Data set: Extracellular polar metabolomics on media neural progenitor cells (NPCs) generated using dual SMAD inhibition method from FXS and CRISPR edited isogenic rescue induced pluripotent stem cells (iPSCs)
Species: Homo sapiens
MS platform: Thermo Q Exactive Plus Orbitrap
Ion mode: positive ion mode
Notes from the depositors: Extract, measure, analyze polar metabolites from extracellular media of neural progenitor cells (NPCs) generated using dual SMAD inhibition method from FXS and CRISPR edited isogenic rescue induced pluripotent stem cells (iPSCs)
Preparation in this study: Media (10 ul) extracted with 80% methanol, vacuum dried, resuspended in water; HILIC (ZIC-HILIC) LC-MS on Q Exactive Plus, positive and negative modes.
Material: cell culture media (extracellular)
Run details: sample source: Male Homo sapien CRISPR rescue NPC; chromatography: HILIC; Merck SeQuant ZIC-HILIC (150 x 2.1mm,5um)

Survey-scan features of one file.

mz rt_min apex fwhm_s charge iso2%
150.091 10.65 4.6e4 35 - -
196.144 10.65 4.3e4 17 - -
188.176 10.68 1.6e5 39 - -
221.017 10.68 4.6e4 30 - -
292.186 10.68 3.0e4 10 - -
269.211 10.70 5.0e4 13 - -
88.079 10.72 9.6e4 24 - -
185.165 10.72 6.4e4 91 - -
613.158 10.72 5.2e4 12 - -
272.185 10.72 4.5e4 10 - -
71.069 10.72 4.0e4 14 - -
164.920 10.75 1.1e5 10 - -
316.189 10.75 6.5e4 6 - -
168.149 10.75 4.4e4 24 - -
168.138 10.75 4.3e4 35 - -
207.017 10.75 3.7e4 16 - -
224.979 10.77 8.0e4 22 - -
171.076 10.77 6.5e4 130 - -
212.118 10.77 6.0e4 43 - -
200.092 10.77 5.9e4 63 - -
257.113 10.77 4.7e4 29 - -
122.096 10.77 4.1e4 22 - -
153.121 10.77 4.1e4 26 - -
205.097 10.77 3.7e4 24 - -
133.134 10.77 3.6e4 7 - -
209.128 10.77 3.5e4 16 - -
213.142 10.77 3.2e4 9 - -
222.116 10.80 1.5e5 19 - -
204.087 10.80 6.1e4 140 - -
197.092 10.80 5.7e4 127 - -
183.965 10.80 5.5e4 16 - -
133.079 10.80 4.0e4 22 - -
168.069 10.82 5.2e5 53 - -
164.118 10.82 2.8e5 89 - -
194.085 10.82 2.5e5 39 - -
193.097 10.82 2.1e5 105 - -
284.196 10.82 1.9e5 20 - -
211.107 10.82 1.2e5 111 - -
262.887 10.82 1.2e5 16 - -
118.082 10.82 1.1e5 33 - -
308.091 10.82 7.7e4 19 - -
198.079 10.82 7.6e4 39 - -
222.123 10.82 6.7e4 94 - -
194.093 10.82 6.4e4 157 - -
381.078 10.82 5.1e4 14 - -
234.185 10.82 4.7e4 14 - -
154.053 10.82 4.4e4 9 - -
218.974 10.84 1.3e5 22 - -
244.023 10.84 8.3e4 20 - -
83.086 10.84 4.6e4 12 - -
206.067 10.84 4.3e4 19 - -
276.964 10.84 3.9e4 7 - -
202.997 10.87 1.4e5 19 - -
292.942 10.87 7.4e4 13 - -
166.014 10.87 7.1e4 14 - -
285.963 10.87 6.1e4 13 - -
213.094 10.87 5.0e4 14 - -
223.107 10.87 4.3e4 14 - -
358.233 10.87 4.0e4 13 - -
212.084 10.89 7.3e4 13 - -
220.916 10.89 6.7e4 14 - -
212.103 10.89 6.3e4 19 - -
383.217 10.89 5.0e4 22 - -
127.050 10.89 3.9e4 17 - -
148.060 10.89 3.6e4 10 - -
100.051 10.89 3.5e4 30 - -
114.066 10.91 4.6e5 105 - -
91.055 10.91 1.1e5 62 - -
260.001 10.91 9.9e4 19 - -
167.093 10.91 6.0e4 86 - -
117.066 10.91 5.4e4 14 - -
132.077 10.91 4.6e4 23 - -
313.175 10.91 4.4e4 11 - -
148.080 10.91 4.1e4 11 - -
309.129 10.91 3.4e4 13 - -
142.938 10.94 2.4e5 19 - -
204.123 10.94 1.2e5 24 - -
248.113 10.94 5.8e4 14 - -
297.897 10.94 5.8e4 11 - -
147.055 10.94 4.3e4 19 - -
122.060 10.94 4.2e4 19 - -
172.112 10.94 3.8e4 22 - -
220.108 10.94 3.7e4 10 - -
278.247 10.94 3.6e4 22 - -
151.061 10.96 6.7e4 225 - -
198.112 10.96 4.0e4 17 - -
297.159 10.96 3.7e4 13 - -
210.133 10.96 3.1e4 9 - -
103.087 10.99 6.4e4 89 - -
116.144 10.99 4.5e4 10 - -
208.108 10.99 4.4e4 53 - -
240.956 10.99 4.3e4 6 - -
186.076 10.99 4.3e4 22 - -
316.189 11.01 6.1e4 25 - -
122.086 11.01 5.2e4 12 - -
115.095 11.01 4.5e4 13 - -
253.147 11.01 4.0e4 23 - -
156.102 11.01 4.0e4 45 - -
708.511 11.01 4.0e4 12 - -
215.157 11.01 4.0e4 22 - -
136.067 11.01 3.6e4 30 - -
157.028 11.01 3.4e4 40 - -
164.082 11.01 3.4e4 17 - -
213.123 11.03 5.2e5 66 1 -
165.102 11.03 4.7e5 56 - -
250.093 11.03 3.8e5 69 - -
212.139 11.03 3.8e5 81 - -
151.086 11.03 2.9e5 101 - -
164.128 11.03 1.8e5 27 - -
251.096 11.03 1.2e5 22 - -
105.106 11.03 7.0e4 7 - -
173.092 11.03 6.8e4 134 - -
148.087 11.03 5.8e4 115 - -
184.108 11.03 5.7e4 140 - -
87.056 11.03 5.5e4 92 - -
150.102 11.03 5.4e4 58 - -
127.106 11.03 4.6e4 30 - -
164.070 11.03 4.4e4 33 - -
215.139 11.03 4.0e4 50 - -
203.139 11.03 3.9e4 22 - -
200.139 11.03 3.5e4 6 - -
178.086 11.06 5.3e4 29 - -
196.144 11.06 4.3e4 13 - -
153.121 11.06 4.1e4 14 - -
237.163 11.06 3.9e4 12 - -
184.097 11.06 3.6e4 14 - -
194.129 11.11 3.5e5 91 1 -
230.150 11.11 2.1e5 100 - -
197.128 11.11 1.9e5 42 - -
182.129 11.11 1.9e5 84 - -
210.124 11.11 9.3e4 52 - -
147.092 11.11 7.7e4 89 - -
166.105 11.11 5.3e4 24 - -
229.165 11.11 4.9e4 19 - -
101.116 11.11 4.2e4 42 - -
150.077 11.13 1.9e5 87 - -
105.106 11.13 9.8e4 14 - -
228.134 11.13 4.7e4 30 - -
161.071 11.13 3.7e4 19 - -
128.082 11.13 3.6e4 12 - -
182.023 11.13 3.5e4 10 - -
114.078 11.16 6.9e4 172 - -
239.160 11.16 4.3e4 10 - -
178.072 11.16 4.1e4 26 - -
207.017 11.16 4.1e4 29 - -
127.050 11.16 3.6e4 12 - -
75.058 11.16 3.6e4 16 - -
196.116 11.18 8.5e4 59 - -
174.102 11.18 7.6e4 102 - -
96.064 11.18 6.3e4 111 - -
213.142 11.18 4.5e4 23 - -
95.086 11.18 4.4e4 27 - -
118.082 11.20 1.0e5 22 - -
164.930 11.20 6.7e4 78 - -
215.102 11.20 6.0e4 144 - -
223.107 11.20 4.1e4 12 - -
87.044 11.20 4.1e4 16 - -
202.155 11.20 3.2e4 12 - -
105.099 11.23 9.3e4 20 - -
88.073 11.23 9.1e4 13 - -
261.087 11.23 7.3e4 26 - -
144.927 11.23 5.2e4 36 - -
115.095 11.23 3.9e4 12 - -
186.076 11.23 3.8e4 6 - -
136.056 11.23 3.8e4 14 - -
259.950 11.23 3.2e4 16 - -
71.061 11.25 4.9e4 82 - -
179.081 11.28 5.9e4 143 - -
250.051 11.30 3.0e5 42 - -
189.160 11.30 1.7e5 33 - -
277.061 11.30 1.4e5 25 - -
118.082 11.30 9.6e4 23 - -
351.937 11.30 5.8e4 78 - -
232.040 11.30 5.2e4 32 - -
118.092 11.30 4.8e4 62 - -
383.217 11.30 4.4e4 55 - -
203.102 11.30 3.6e4 14 - -
156.042 11.32 3.8e5 72 - -
142.050 11.35 6.0e4 53 - -
248.196 11.35 5.6e4 98 - -
148.060 11.35 3.5e4 14 - -
203.006 11.40 1.1e5 77 - -
142.134 11.40 5.4e4 85 - -
172.112 11.40 4.3e4 30 - -
158.040 11.40 3.0e4 12 - -
220.925 11.42 1.6e5 87 - -
112.039 11.42 4.3e4 27 - -
278.994 11.42 4.2e4 69 - -
117.139 11.42 4.1e4 74 - -
168.138 11.42 3.9e4 16 - -
133.097 11.44 2.6e5 27 - -
128.090 11.44 6.7e4 97 - -
188.092 11.44 6.2e4 147 - -
200.092 11.44 4.8e4 46 - -
196.144 11.44 3.5e4 22 - -
269.211 11.47 4.1e4 12 - -
115.050 11.47 3.9e4 49 - -
133.101 11.47 3.5e4 36 - -
203.223 11.47 3.4e4 16 - -
178.086 11.47 3.2e4 26 - -
